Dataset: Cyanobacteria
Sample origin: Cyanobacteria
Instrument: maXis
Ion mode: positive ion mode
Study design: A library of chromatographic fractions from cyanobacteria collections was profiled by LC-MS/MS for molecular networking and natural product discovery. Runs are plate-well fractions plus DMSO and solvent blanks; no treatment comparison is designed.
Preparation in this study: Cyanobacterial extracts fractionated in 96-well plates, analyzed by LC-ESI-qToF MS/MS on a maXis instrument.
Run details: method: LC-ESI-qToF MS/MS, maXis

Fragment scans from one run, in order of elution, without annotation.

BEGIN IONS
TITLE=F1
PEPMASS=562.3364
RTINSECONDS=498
562.331 100
560.254 6
517.304 7
388.199 6
382.834 6
345.215 6
343.892 6
339.159 22
338.157 45
290.927 6
243.103 6
242.118 7
241.110 16
209.218 6
207.913 7
203.017 6
181.079 6
176.068 13
END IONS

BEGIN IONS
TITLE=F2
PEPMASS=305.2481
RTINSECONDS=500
305.247 100
303.217 8
288.236 8
287.242 17
263.201 10
235.170 10
221.155 10
193.118 12
189.129 8
185.131 13
177.167 13
171.119 12
147.122 18
122.070 9
121.099 14
121.065 8
119.084 13
107.084 10
END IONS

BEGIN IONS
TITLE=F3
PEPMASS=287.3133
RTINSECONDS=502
287.312 100
285.047 10
284.325 16
278.097 11
277.149 11
268.298 9
266.072 10
241.888 10
227.093 11
220.968 12
220.934 37
185.154 9
176.103 10
156.961 12
145.127 11
142.162 9
136.994 9
91.129 9
END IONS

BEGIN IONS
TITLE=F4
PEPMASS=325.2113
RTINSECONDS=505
325.212 100
323.348 5
323.277 5
323.247 4
323.193 15
318.194 5
314.160 6
304.301 5
291.271 6
287.320 6
286.314 8
283.166 6
279.118 5
277.169 6
260.001 5
149.137 6
125.006 4
111.115 6
END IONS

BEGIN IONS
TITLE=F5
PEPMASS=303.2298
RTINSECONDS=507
303.229 100
301.211 9
284.255 6
284.175 7
271.194 7
263.254 8
263.149 7
261.174 7
260.120 8
250.123 10
236.174 6
231.007 7
224.178 6
221.157 7
191.188 6
153.088 6
135.060 6
131.091 7
END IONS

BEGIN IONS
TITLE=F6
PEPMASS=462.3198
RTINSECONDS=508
462.318 100
421.151 11
420.147 14
391.278 8
390.260 17
376.319 8
374.279 7
373.245 8
363.231 7
305.245 7
286.157 9
257.217 8
197.061 8
187.153 7
168.078 8
166.115 9
166.087 14
161.077 8
END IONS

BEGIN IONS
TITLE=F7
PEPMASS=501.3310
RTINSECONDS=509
501.329 100
499.364 15
485.347 12
440.362 11
362.226 12
357.165 12
308.152 14
293.165 11
292.066 11
291.165 12
281.151 17
280.152 36
278.139 15
237.112 15
226.947 11
222.949 11
183.102 11
176.069 55
END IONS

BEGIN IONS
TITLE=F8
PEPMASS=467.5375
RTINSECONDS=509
467.535 100
465.288 21
464.321 24
425.118 19
403.172 20
379.163 20
367.023 21
342.882 19
325.244 21
319.178 26
295.121 19
287.205 23
269.166 19
256.154 20
220.939 21
208.177 22
194.941 19
129.091 25
END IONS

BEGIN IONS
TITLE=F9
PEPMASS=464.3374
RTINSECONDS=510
464.336 24
462.322 100
444.234 8
418.842 9
390.319 8
390.255 21
374.262 10
363.288 9
317.246 10
293.189 8
286.160 10
271.145 14
188.151 9
179.178 8
176.066 10
158.967 7
121.100 10
97.101 9
END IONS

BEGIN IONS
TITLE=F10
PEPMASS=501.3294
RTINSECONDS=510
501.329 43
404.273 10
390.138 4
386.276 5
344.224 10
336.179 7
292.148 10
281.156 7
280.151 100
279.137 5
278.137 5
237.109 20
226.952 4
194.081 5
183.097 13
177.071 10
176.067 24
138.053 5
END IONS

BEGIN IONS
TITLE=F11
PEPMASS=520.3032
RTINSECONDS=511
520.306 100
518.331 46
517.324 45
479.321 8
457.300 10
449.152 9
444.700 8
441.248 8
312.141 8
279.141 12
278.139 25
277.136 11
262.162 8
250.898 10
192.042 8
181.086 9
133.115 9
125.090 10
END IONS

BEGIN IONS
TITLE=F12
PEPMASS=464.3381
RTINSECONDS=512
464.339 100
462.320 75
461.289 35
430.281 19
419.003 17
369.820 17
351.934 16
337.720 20
324.699 17
321.212 22
300.159 19
277.229 18
268.154 32
258.165 27
256.154 18
184.003 20
171.111 16
153.130 17
END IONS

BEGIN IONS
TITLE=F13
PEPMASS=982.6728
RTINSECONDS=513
906.749 7
794.494 7
659.269 8
624.320 7
578.779 7
505.339 45
504.330 100
502.332 30
501.331 74
501.061 7
488.308 7
446.899 9
355.985 8
317.219 7
302.180 7
286.114 7
253.129 7
121.065 7
END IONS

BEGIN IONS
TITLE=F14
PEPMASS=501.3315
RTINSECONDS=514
501.330 100
498.493 2
483.322 2
405.282 3
404.275 10
386.267 2
338.085 1
303.169 3
299.190 3
292.150 2
280.151 5
278.129 2
277.129 2
237.113 2
226.948 3
206.111 2
183.099 3
176.071 2
END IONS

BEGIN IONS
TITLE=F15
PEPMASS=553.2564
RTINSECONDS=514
553.255 100
551.634 9
512.192 11
480.300 9
468.122 9
441.298 9
427.296 10
420.110 9
419.194 9
385.224 9
379.236 8
311.186 11
302.186 9
297.156 11
284.181 9
194.935 9
191.130 19
107.968 12
END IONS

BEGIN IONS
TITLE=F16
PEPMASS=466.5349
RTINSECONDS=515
466.535 100
449.281 7
426.164 7
424.141 6
413.150 6
405.073 9
396.191 6
387.191 11
363.207 8
299.193 8
255.206 6
243.284 6
206.105 7
193.096 6
187.147 7
187.063 6
168.138 8
160.113 8
END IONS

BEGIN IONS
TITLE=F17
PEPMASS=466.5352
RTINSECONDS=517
466.534 100
464.691 7
464.326 10
464.284 5
464.245 6
424.088 5
423.239 6
394.217 5
364.168 6
353.427 5
351.320 5
322.089 5
306.860 5
270.313 5
242.284 7
191.155 7
168.134 7
156.022 7
END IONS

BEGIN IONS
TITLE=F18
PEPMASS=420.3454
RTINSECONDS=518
420.346 100
417.321 10
403.341 13
402.337 18
385.081 12
378.090 10
305.075 10
291.214 19
290.206 64
289.217 16
278.206 13
264.199 22
250.213 17
249.206 32
248.198 16
234.129 10
124.071 13
116.072 9
END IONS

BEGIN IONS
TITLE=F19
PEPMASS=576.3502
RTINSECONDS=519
576.353 100
574.336 7
543.229 5
516.300 8
366.152 8
353.175 8
352.174 27
350.159 5
310.134 5
298.320 6
294.131 7
283.113 6
264.210 6
255.123 15
220.933 6
198.094 5
176.067 14
158.967 6
END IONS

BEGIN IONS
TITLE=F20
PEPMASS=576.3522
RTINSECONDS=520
576.350 100
574.339 3
504.180 1
460.301 1
408.197 1
353.178 6
352.173 14
344.217 2
288.201 1
283.117 1
256.133 1
255.120 10
247.170 1
223.101 1
213.172 1
209.077 2
176.068 5
139.035 1
END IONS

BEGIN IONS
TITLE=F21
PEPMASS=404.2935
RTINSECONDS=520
404.293 100
402.321 5
401.292 3
401.260 3
385.350 3
379.167 5
378.226 3
340.351 3
321.187 5
307.220 5
300.086 3
234.138 3
224.909 3
156.092 3
144.084 4
122.057 3
105.069 4
75.099 3
END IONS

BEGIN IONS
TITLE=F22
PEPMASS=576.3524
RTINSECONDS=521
576.351 100
574.341 1
573.613 1
540.291 1
399.873 1
363.237 1
354.179 1
353.173 2
352.173 16
351.156 1
350.156 1
345.214 1
344.219 1
324.145 1
283.109 1
256.126 2
255.121 8
176.069 2
END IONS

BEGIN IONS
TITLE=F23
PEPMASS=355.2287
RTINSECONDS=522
355.229 100
333.323 7
332.301 7
331.304 9
330.292 6
325.215 6
324.129 6
320.299 7
299.201 7
264.213 7
237.175 6
220.934 10
177.163 7
150.137 6
143.110 6
129.075 7
113.082 7
111.065 7
END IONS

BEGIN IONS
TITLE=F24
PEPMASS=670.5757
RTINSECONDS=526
591.277 5
581.157 6
540.803 5
531.233 6
503.346 6
501.328 5
359.248 5
356.278 9
355.278 34
355.230 7
354.274 100
351.289 10
340.289 13
339.284 17
301.220 5
287.177 5
284.163 5
237.196 5
END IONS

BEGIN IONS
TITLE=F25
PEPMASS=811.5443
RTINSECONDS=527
811.539 22
809.506 7
778.442 5
569.367 5
503.328 12
502.333 21
501.390 6
501.327 100
493.226 5
483.318 6
479.351 9
405.273 7
308.152 10
306.240 5
294.126 9
262.137 7
259.170 5
226.948 6
END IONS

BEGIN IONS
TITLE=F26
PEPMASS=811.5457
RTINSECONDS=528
811.540 25
809.525 4
765.522 3
754.946 2
503.334 9
502.332 43
501.330 100
501.006 3
499.311 4
486.343 3
483.318 3
479.337 4
474.340 3
473.329 5
404.277 8
315.154 2
198.920 2
153.085 2
END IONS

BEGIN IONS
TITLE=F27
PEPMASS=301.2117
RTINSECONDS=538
301.211 100
298.282 3
285.175 3
283.293 3
276.259 3
275.254 4
267.214 3
261.155 3
258.251 17
257.248 10
241.251 3
240.241 6
220.912 3
216.240 2
170.097 3
141.129 2
105.069 3
103.076 3
END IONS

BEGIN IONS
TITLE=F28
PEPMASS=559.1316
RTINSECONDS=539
559.124 46
557.300 14
557.173 8
556.384 8
556.338 8
431.309 7
356.902 7
349.112 11
334.199 9
302.218 36
301.211 100
296.097 11
293.265 8
264.986 8
250.154 9
217.201 8
197.114 9
157.029 9
END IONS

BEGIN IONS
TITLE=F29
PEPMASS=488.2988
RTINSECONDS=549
488.300 100
486.267 3
486.199 3
485.795 3
485.370 4
485.094 2
449.101 3
435.141 3
411.273 3
393.256 3
392.233 3
391.243 11
378.168 2
317.201 2
277.182 3
235.126 3
226.021 3
155.089 3
END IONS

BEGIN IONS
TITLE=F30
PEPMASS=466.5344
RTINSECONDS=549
466.535 100
450.131 6
431.817 5
422.852 5
403.848 6
393.235 5
360.112 5
341.229 5
309.153 5
304.898 5
287.171 8
286.161 23
268.161 10
240.179 5
240.158 5
171.121 5
107.084 5
97.101 4
END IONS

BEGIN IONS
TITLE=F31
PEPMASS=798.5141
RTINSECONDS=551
798.510 67
754.513 22
753.509 64
752.506 100
682.459 10
555.342 12
554.342 14
506.305 24
504.288 12
491.285 23
488.294 19
460.295 14
459.294 26
458.293 12
457.294 13
290.208 11
206.075 10
136.040 13
END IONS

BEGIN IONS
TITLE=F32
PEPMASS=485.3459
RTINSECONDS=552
485.347 100
483.327 30
482.789 28
470.277 17
443.152 21
442.540 20
392.243 29
391.237 27
363.181 16
350.944 20
347.195 25
321.068 19
288.921 18
268.157 21
211.096 22
170.094 25
139.054 18
138.044 19
END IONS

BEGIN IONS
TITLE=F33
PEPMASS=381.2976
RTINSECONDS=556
381.298 100
379.270 15
379.199 8
378.853 8
361.284 8
357.157 8
356.157 8
352.172 9
342.867 8
331.212 8
327.178 8
313.206 9
313.162 9
254.889 8
203.020 8
127.110 10
109.100 50
104.914 7
END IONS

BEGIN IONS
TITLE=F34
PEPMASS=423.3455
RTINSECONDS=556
423.344 100
421.376 8
421.320 8
421.209 7
420.347 6
406.359 7
369.264 9
358.145 8
353.092 7
322.090 8
311.979 8
288.925 13
246.001 9
226.948 6
220.936 7
199.030 6
191.100 8
190.092 9
END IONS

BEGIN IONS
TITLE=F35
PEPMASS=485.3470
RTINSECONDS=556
485.341 100
482.528 21
455.229 26
445.283 23
408.179 19
391.247 45
384.374 23
370.332 22
359.249 30
350.158 26
324.236 19
303.291 22
295.191 38
287.185 23
226.961 19
195.099 18
194.047 31
187.080 35
END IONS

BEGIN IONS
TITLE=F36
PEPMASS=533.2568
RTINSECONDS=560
533.253 100
530.529 5
517.524 5
505.260 5
504.211 7
491.231 5
475.252 8
474.234 11
473.217 5
462.266 8
461.273 7
461.230 7
460.221 11
431.229 6
408.664 6
263.132 6
205.905 6
199.128 7
END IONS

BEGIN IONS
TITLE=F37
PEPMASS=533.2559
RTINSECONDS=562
533.254 100
531.449 7
518.217 8
505.258 18
490.233 7
489.262 7
475.244 8
461.269 11
459.208 10
448.262 7
432.199 7
431.229 9
431.174 7
365.275 6
342.230 6
332.303 7
314.855 6
225.043 8
END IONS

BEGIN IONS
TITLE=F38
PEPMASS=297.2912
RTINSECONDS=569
280.256 5
258.264 4
257.264 15
256.262 100
238.243 5
235.126 5
226.948 3
214.864 5
207.153 5
185.155 6
184.889 11
175.067 4
158.965 5
129.071 5
125.059 4
111.086 7
99.971 6
END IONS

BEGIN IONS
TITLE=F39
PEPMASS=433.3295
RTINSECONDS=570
433.330 100
431.689 5
431.346 10
415.039 5
409.291 4
409.221 6
399.058 5
394.005 6
389.286 6
288.932 6
265.071 7
228.950 6
226.950 22
175.056 5
159.108 6
158.962 8
END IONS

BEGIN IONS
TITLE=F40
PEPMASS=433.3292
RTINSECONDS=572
433.328 100
431.168 4
430.389 6
413.277 4
409.792 4
408.022 4
402.277 4
391.284 4
371.374 3
312.296 4
306.383 3
252.878 4
246.985 4
226.950 30
199.170 4
195.132 4
174.998 5
158.965 3
END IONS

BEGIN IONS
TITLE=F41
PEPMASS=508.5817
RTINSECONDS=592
508.578 100
506.383 7
505.340 11
492.549 7
485.311 7
473.333 7
471.417 7
441.285 11
439.147 7
369.926 9
356.769 8
333.163 9
290.154 8
271.318 6
270.326 10
259.093 9
210.099 7
199.077 7
END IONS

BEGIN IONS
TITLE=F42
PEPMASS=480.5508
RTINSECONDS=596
480.551 100
478.553 7
476.683 3
466.277 3
437.286 4
434.946 4
397.982 3
365.241 3
357.169 4
341.207 4
282.065 4
270.323 4
270.173 3
249.126 5
242.275 5
226.949 4
206.109 4
141.167 5
END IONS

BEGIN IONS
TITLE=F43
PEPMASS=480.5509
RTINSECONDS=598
480.550 100
478.732 5
478.275 4
477.435 5
438.310 4
421.147 4
382.448 4
380.249 4
366.219 4
338.257 5
321.273 5
312.704 7
285.340 4
278.898 4
242.284 8
221.146 5
145.096 4
107.970 5
END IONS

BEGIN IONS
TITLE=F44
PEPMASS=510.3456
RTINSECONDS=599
510.343 36
508.579 100
499.859 7
490.271 9
490.174 8
488.915 8
470.257 8
440.296 7
331.248 7
286.235 8
270.317 8
270.274 7
267.071 9
264.922 8
258.134 7
256.305 7
190.078 7
144.076 8
END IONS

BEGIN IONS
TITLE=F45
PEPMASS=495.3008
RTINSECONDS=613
495.298 100
493.552 1
492.549 1
430.918 1
395.019 1
362.925 1
288.922 1
242.283 1
226.950 5
END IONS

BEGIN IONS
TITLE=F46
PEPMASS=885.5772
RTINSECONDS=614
885.573 12
882.596 7
765.821 8
496.563 8
496.301 50
495.605 7
495.561 8
495.298 100
494.561 26
492.556 7
416.417 6
414.267 15
413.261 43
383.771 6
337.850 6
301.145 6
252.877 9
227.957 8
END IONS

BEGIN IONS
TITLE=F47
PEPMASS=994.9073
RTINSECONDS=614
994.911 14
891.845 7
752.775 6
610.828 6
579.221 6
570.252 6
569.384 10
536.779 8
525.327 7
524.602 8
523.594 33
522.594 100
495.297 8
454.399 7
454.293 6
451.379 9
369.282 7
226.946 7
END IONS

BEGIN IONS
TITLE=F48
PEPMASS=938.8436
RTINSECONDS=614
938.841 8
858.824 8
857.565 7
647.229 7
634.878 10
569.384 7
562.808 7
488.261 7
468.542 11
467.538 22
466.532 100
458.839 7
448.821 7
431.915 7
310.886 9
226.949 21
171.029 8
158.964 7
END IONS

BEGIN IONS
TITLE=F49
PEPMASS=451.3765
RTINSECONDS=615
451.373 100
449.436 7
414.259 8
413.260 7
338.340 10
315.839 5
301.141 5
268.039 5
213.165 6
200.949 5
184.894 5
183.050 5
176.933 7
END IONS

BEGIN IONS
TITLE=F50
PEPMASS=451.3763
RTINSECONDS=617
451.374 100
413.269 4
411.267 3
408.306 3
349.319 3
326.335 4
257.267 4
252.867 3
226.951 4
212.100 4
210.220 4
END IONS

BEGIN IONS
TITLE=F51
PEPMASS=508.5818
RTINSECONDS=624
508.582 100
506.567 12
506.530 5
506.224 5
498.898 5
490.580 5
472.755 6
424.922 6
413.253 5
378.203 4
340.950 6
306.889 8
294.947 7
277.110 6
270.319 6
263.121 6
255.283 5
243.942 5
END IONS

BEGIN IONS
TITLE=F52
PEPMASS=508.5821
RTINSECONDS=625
508.580 100
506.557 10
505.826 6
469.273 7
414.780 6
405.113 6
391.178 6
378.226 8
369.732 6
306.917 6
294.931 6
275.948 6
256.146 6
226.948 19
199.089 5
179.064 6
150.055 6
123.077 7
END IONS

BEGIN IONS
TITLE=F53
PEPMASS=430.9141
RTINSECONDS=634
429.371 100
429.324 5
393.393 3
393.351 4
299.273 3
294.939 3
260.136 3
227.953 6
226.952 47
226.817 3
215.140 3
177.127 3
175.146 3
163.140 3
161.092 3
158.964 8
157.116 3
145.103 3
END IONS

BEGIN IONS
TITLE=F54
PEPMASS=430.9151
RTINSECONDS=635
429.372 100
429.236 6
362.924 3
320.867 4
295.947 4
252.876 4
227.957 5
226.952 88
202.137 3
185.125 4
176.112 4
175.112 4
173.132 3
158.965 24
135.114 5
135.052 4
131.089 4
107.091 4
END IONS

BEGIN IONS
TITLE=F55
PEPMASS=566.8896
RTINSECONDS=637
565.332 9
564.305 20
535.446 9
510.560 10
466.540 10
463.261 9
431.916 13
430.912 67
420.270 9
391.351 9
363.933 13
362.926 100
331.190 9
294.936 27
233.007 12
227.956 11
226.950 92
158.962 34
END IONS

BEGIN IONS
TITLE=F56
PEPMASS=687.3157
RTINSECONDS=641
687.316 100
685.438 49
643.329 10
621.041 10
584.230 9
556.863 11
537.227 25
527.203 10
482.200 9
466.535 8
430.912 16
379.924 8
351.187 8
321.129 10
263.121 9
242.926 8
226.947 24
158.965 8
END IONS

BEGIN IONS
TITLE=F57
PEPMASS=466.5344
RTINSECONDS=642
466.533 100
464.298 3
462.182 3
443.149 4
397.247 4
385.248 3
362.920 4
353.215 4
352.815 4
285.145 4
270.321 4
242.281 3
230.927 5
226.955 4
214.253 4
212.014 4
192.070 4
178.119 4
END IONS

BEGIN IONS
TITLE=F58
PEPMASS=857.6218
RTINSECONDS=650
857.616 20
804.922 11
523.625 9
494.574 12
489.297 13
488.294 13
442.303 41
442.215 9
441.299 100
439.509 24
438.505 62
417.870 10
404.300 9
357.203 10
318.249 10
317.903 17
254.902 9
226.955 13
END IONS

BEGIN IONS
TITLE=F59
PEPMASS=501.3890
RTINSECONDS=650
501.386 33
499.325 8
496.558 7
483.014 7
467.821 8
461.403 8
388.850 15
362.927 9
320.864 23
316.857 8
294.938 20
252.878 20
226.951 100
185.884 7
184.889 14
181.160 10
158.964 37
135.053 8
END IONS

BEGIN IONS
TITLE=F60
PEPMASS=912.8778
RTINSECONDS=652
845.433 5
838.861 5
680.746 6
508.130 5
496.571 7
495.567 22
494.567 100
490.312 6
442.299 5
441.289 6
438.529 6
432.915 5
430.905 5
408.904 5
378.900 6
352.898 6
249.139 5
226.951 12
END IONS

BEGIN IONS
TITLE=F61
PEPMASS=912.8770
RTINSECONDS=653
777.547 8
777.061 8
524.820 8
520.266 8
507.135 8
500.132 8
496.575 16
495.566 26
495.411 8
494.566 100
490.789 7
441.298 8
438.492 9
307.141 8
294.945 7
226.953 27
158.965 9
135.015 8
END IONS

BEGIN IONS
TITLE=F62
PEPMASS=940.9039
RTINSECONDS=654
845.280 9
702.861 13
566.890 11
524.614 17
523.601 45
522.595 100
518.554 10
498.902 9
488.395 9
441.307 11
438.505 18
430.922 14
369.157 10
362.929 11
264.941 9
226.950 47
189.058 12
158.964 12
END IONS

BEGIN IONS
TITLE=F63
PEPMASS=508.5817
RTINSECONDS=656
508.580 100
506.550 4
485.820 3
482.330 3
479.206 3
468.332 3
466.366 4
448.539 4
442.299 8
441.298 24
414.771 4
404.823 3
371.159 4
348.851 3
267.145 3
256.269 7
226.948 6
201.099 3
END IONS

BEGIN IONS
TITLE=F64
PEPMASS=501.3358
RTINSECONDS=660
501.336 15
499.298 10
498.905 7
484.321 7
458.976 7
362.920 13
325.035 7
320.864 14
298.914 7
294.940 7
252.884 8
230.929 8
228.966 9
226.993 8
226.950 100
184.891 12
160.961 7
158.963 21
END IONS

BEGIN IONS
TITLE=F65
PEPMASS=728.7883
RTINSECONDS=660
687.433 14
686.513 11
686.436 70
685.710 10
685.435 100
634.758 11
592.810 16
553.251 12
463.327 19
392.934 12
389.104 11
388.857 13
323.193 12
293.980 10
252.873 27
226.950 43
216.971 12
153.026 13
END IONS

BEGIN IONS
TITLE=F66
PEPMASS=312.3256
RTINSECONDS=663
312.327 100
310.311 15
310.135 4
272.980 4
239.110 5
235.092 5
175.955 4
174.930 5
158.965 6
END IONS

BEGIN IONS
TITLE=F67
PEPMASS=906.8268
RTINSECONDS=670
903.579 9
903.535 8
838.840 12
771.821 9
770.845 32
702.864 24
636.877 11
634.876 27
566.891 15
498.902 27
495.564 11
494.568 40
441.297 12
431.913 9
430.909 13
363.927 8
362.925 32
226.952 100
END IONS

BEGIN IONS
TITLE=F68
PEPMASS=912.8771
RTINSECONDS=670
910.649 9
909.653 8
842.852 5
796.783 6
711.207 5
692.824 7
606.128 5
521.223 6
514.858 5
496.573 13
495.568 38
494.565 100
488.321 6
438.495 7
430.920 8
362.933 6
262.185 6
226.951 10
END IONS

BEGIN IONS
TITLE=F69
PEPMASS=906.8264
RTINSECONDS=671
906.822 11
838.850 20
794.801 9
770.842 23
702.862 28
634.874 45
570.371 11
566.888 15
499.925 10
498.902 9
494.567 51
484.147 9
430.915 26
362.933 23
294.936 17
227.948 13
226.951 100
158.962 19
END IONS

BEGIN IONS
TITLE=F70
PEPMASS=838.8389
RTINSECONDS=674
770.854 17
741.294 9
725.775 10
723.306 8
704.864 15
702.859 34
634.890 8
566.890 22
498.908 13
430.912 17
406.881 8
362.926 13
352.815 8
294.942 15
242.933 8
226.952 100
216.916 8
158.965 18
END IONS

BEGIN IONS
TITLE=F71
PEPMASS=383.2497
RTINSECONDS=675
356.236 7
344.220 31
344.172 6
343.221 34
342.219 100
315.214 23
313.172 6
294.315 5
273.158 10
231.120 17
207.144 6
207.093 6
200.856 5
191.068 6
189.067 7
147.025 6
105.950 6
91.941 6
END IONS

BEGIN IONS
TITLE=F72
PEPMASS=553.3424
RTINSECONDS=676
551.635 7
499.290 9
498.283 37
497.280 100
496.722 4
463.218 4
442.320 4
442.222 7
441.286 6
441.218 12
385.158 7
352.903 5
310.347 4
283.314 4
282.302 4
270.278 4
180.986 4
158.962 4
END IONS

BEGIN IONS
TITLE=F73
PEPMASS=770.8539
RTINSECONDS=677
768.532 10
767.409 15
635.878 13
634.881 32
566.894 29
563.317 10
498.903 29
430.917 48
430.195 10
362.932 11
294.935 11
287.989 12
227.958 12
226.951 100
215.109 11
176.117 11
171.945 13
158.963 21
END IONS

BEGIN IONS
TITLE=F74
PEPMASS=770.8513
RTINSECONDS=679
699.484 10
635.439 9
634.872 22
600.263 9
568.899 11
566.892 14
500.919 9
498.897 40
470.927 11
430.912 34
404.793 9
362.926 24
356.294 9
312.719 12
252.876 9
227.954 9
226.952 100
158.965 45
END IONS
